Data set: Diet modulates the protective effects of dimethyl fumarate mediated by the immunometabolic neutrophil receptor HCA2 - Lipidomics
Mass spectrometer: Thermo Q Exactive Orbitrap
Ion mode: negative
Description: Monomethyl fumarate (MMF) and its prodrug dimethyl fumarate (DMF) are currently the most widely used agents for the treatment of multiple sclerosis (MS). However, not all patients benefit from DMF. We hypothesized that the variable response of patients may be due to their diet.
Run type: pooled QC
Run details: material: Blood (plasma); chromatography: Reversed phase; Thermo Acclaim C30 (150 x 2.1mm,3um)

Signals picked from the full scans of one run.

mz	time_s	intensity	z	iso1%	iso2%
1250.439	451	1.3e5	1	47	-
842.555	451	1.2e5	1	62	-
870.586	451	1.0e5	-	-	-
1318.427	451	8.5e4	1	66	-
900.474	451	8.4e4	-	-	-
1036.449	451	7.6e4	-	-	-
1372.793	454	1.2e5	-	-	-
1140.481	457	3.0e5	1	86	-
632.493	457	2.8e5	-	-	-
1208.469	457	2.1e5	1	72	-
1276.455	457	1.4e5	-	-	-
994.481	457	1.3e5	-	-	-
1598.065	457	1.2e5	-	-	-
1666.055	457	1.1e5	1	116	-
985.523	457	9.0e4	-	-	-
996.482	457	8.3e4	-	-	-
765.577	459	6.2e5	1	49	-
836.545	459	6.2e5	1	50	-
1072.494	459	4.7e5	1	73	32
1271.747	459	4.5e5	1	81	-
559.473	459	3.0e5	1	42	-
907.535	459	2.7e5	-	-	-
1556.089	459	2.5e5	1	135	87
847.597	459	2.4e5	1	53	-
1624.077	459	2.4e5	1	123	91
1692.066	459	2.1e5	1	145	83
1760.053	459	1.6e5	1	114	66
1648.081	459	1.6e5	1	84	-
924.577	459	1.5e5	-	-	-
1580.088	459	1.4e5	1	104	-
781.487	459	1.3e5	1	65	-
1881.053	459	1.1e5	-	-	-
1784.055	459	1.1e5	1	93	-
795.520	459	1.1e5	-	-	-
1896.030	459	1.0e5	1	91	-
844.569	459	9.1e4	-	-	-
927.493	459	8.2e4	-	-	-
1734.046	459	7.9e4	-	-	-
1063.468	459	7.7e4	-	-	-
2149.995	459	5.7e4	-	-	-
405.189	459	4.6e4	-	-	-
1674.093	462	6.0e5	1	122	-
1606.105	462	6.0e5	1	152	-
786.508	462	5.6e5	1	39	25
1742.081	462	4.5e5	1	117	-
1792.096	462	3.9e5	1	104	61
1861.085	462	3.9e5	-	-	-
1190.497	462	3.7e5	1	56	-
1810.068	462	3.4e5	1	117	-
840.532	462	3.2e5	1	54	-
1878.056	462	2.8e5	1	102	-
908.519	462	2.5e5	1	41	-
1258.483	462	2.3e5	1	71	-
976.506	462	2.3e5	1	50	-
1928.072	462	2.3e5	-	-	-
1946.041	462	1.5e5	1	115	-
2015.030	462	1.5e5	-	-	-
2548.608	462	1.4e5	-	-	-
1044.493	462	1.3e5	1	92	-
2499.612	462	1.1e5	-	-	-
1852.043	462	1.0e5	1	89	52
875.494	462	1.0e5	-	-	-
1068.540	462	9.9e4	-	-	-
745.503	462	9.2e4	-	-	-
998.490	462	9.2e4	-	-	-
2684.574	462	8.1e4	-	-	-
1903.053	462	7.8e4	-	-	-
1767.083	462	7.8e4	-	-	-
1827.056	462	7.7e4	1	139	-
1116.493	462	7.5e4	-	-	-
864.575	466	3.8e5	1	56	-
796.514	466	3.4e5	1	52	-
932.564	466	1.9e5	-	-	-
867.550	466	1.6e5	-	-	-
1630.105	466	1.5e5	1	91	-
1698.093	466	1.5e5	1	94	-
1326.471	466	1.4e5	-	-	-
1000.550	466	1.1e5	-	-	-
1066.478	466	8.8e4	-	-	-
1870.026	466	7.9e4	-	-	-
1134.465	466	5.8e4	-	-	-
862.562	469	2.7e5	1	70	-
1448.827	469	1.5e5	-	-	-
808.551	469	1.4e5	-	-	-
1064.478	469	1.2e5	-	-	-
1717.048	471	6.0e5	1	55	-
1663.080	471	5.9e5	1	91	-
703.540	471	4.3e5	-	-	-
1731.067	471	4.2e5	1	93	-
1613.061	471	3.7e5	1	125	-
1799.056	471	3.3e5	1	113	-
1740.028	471	2.9e5	1	50	-
1638.064	471	2.9e5	-	-	-
1197.456	471	2.8e5	-	-	-
915.478	471	2.7e5	-	-	-
1681.047	471	2.6e5	1	110	-
1749.038	471	2.4e5	-	-	-
1867.040	471	2.0e5	1	112	-
983.467	471	1.9e5	-	-	-
1876.002	471	1.9e5	-	-	-
942.497	471	1.7e5	-	-	-
1818.027	471	1.6e5	-	-	-
939.522	471	1.6e5	-	-	-
1007.512	471	1.4e5	-	-	-
917.480	471	1.3e5	-	-	-
1935.027	471	1.3e5	1	100	-
1143.484	471	9.9e4	-	-	-
602.483	474	2.7e5	-	-	-
1808.013	474	2.3e5	-	-	-
771.519	474	1.6e5	-	-	-
782.534	474	1.4e5	-	-	-
2498.602	474	1.3e5	-	-	-
2749.531	474	9.0e4	-	-	-
378.153	474	6.8e4	-	-	-
1775.051	476	6.0e5	1	107	59
1632.119	476	4.1e5	1	94	50
1843.039	476	3.8e5	1	104	57
712.493	476	2.7e5	1	55	-
1911.026	476	2.6e5	1	85	57
1650.093	476	2.6e5	1	93	65
1109.694	476	2.5e5	-	-	-
1700.113	476	2.4e5	1	125	63
2625.585	476	1.9e5	-	-	-
2692.567	476	1.6e5	-	-	-
2521.580	476	1.6e5	1	64	-
1836.086	476	1.5e5	1	86	-
2556.599	476	1.4e5	-	-	-
1833.018	476	1.4e5	-	-	-
2546.584	476	1.3e5	-	-	-
2588.574	476	1.2e5	1	104	90
2614.579	476	1.1e5	-	-	-
1901.006	476	9.9e4	-	-	-
2683.548	476	9.1e4	-	-	-
2726.552	476	7.8e4	-	-	-
1812.083	479	5.6e5	1	87	58
840.577	479	5.6e5	1	43	-
816.532	479	5.1e5	1	56	36
1801.068	479	4.7e5	1	115	55
1582.104	479	3.4e5	1	108	57
1880.069	479	3.2e5	1	101	47
1869.056	479	3.2e5	1	104	78
1768.095	479	2.5e5	1	104	-
908.564	479	2.3e5	-	-	-
843.551	479	2.3e5	-	-	-
1948.053	479	1.8e5	1	95	76
1791.053	479	1.6e5	-	-	-
1937.039	479	1.6e5	1	125	-
2005.030	479	1.4e5	1	77	-
1047.513	479	1.4e5	-	-	-
976.552	479	1.3e5	-	-	-
1786.069	479	1.3e5	1	100	-
1024.504	479	1.3e5	-	-	-
1689.098	479	1.2e5	1	130	-
911.537	479	1.2e5	-	-	-
693.472	479	1.2e5	-	-	-
1859.033	479	1.1e5	-	-	-
2708.555	479	1.1e5	-	-	-
1861.020	479	9.9e4	-	-	-
1905.072	479	9.7e4	-	-	-
2794.535	479	9.4e4	-	-	-
2676.577	479	9.2e4	-	-	-
979.524	479	9.2e4	-	-	-
1928.025	479	8.4e4	-	-	-
2659.571	479	8.2e4	-	-	-
1615.077	482	4.5e5	1	86	49
1087.497	482	4.5e5	1	54	24
1683.059	482	2.5e5	1	100	-
968.563	482	2.2e5	1	60	-
1155.485	482	2.0e5	1	95	-
752.524	482	1.7e5	-	-	-
1036.552	482	1.3e5	-	-	-
1040.483	482	1.1e5	-	-	-
954.506	482	7.7e4	-	-	-
1037.482	485	5.4e5	1	45	-
1166.499	485	3.9e5	1	57	-
730.549	485	2.8e5	-	-	-
684.543	485	2.8e5	-	-	-
1751.044	485	2.4e5	1	103	-
1234.485	485	2.1e5	1	56	-
782.499	485	2.0e5	-	-	-
1173.457	485	1.8e5	-	-	-
1819.028	485	1.7e5	1	112	50
1302.473	485	1.4e5	1	57	-
1888.022	485	1.4e5	1	65	-
1115.500	485	1.0e5	-	-	-
830.496	485	9.8e4	-	-	-
1224.461	485	8.2e4	-	-	-
1105.470	489	2.7e5	1	46	-
736.493	489	1.4e5	-	-	-
888.503	491	4.5e5	1	55	-
995.513	491	4.1e5	1	47	-
1542.831	491	3.3e5	1	70	-
1063.500	491	2.7e5	-	-	-
956.488	491	2.4e5	-	-	-
1024.473	491	1.4e5	-	-	-
906.549	491	1.1e5	-	-	-
926.592	491	9.5e4	-	-	-
784.551	494	2.8e5	1	51	-
808.515	494	1.8e5	1	40	-
909.552	494	1.6e5	-	-	-
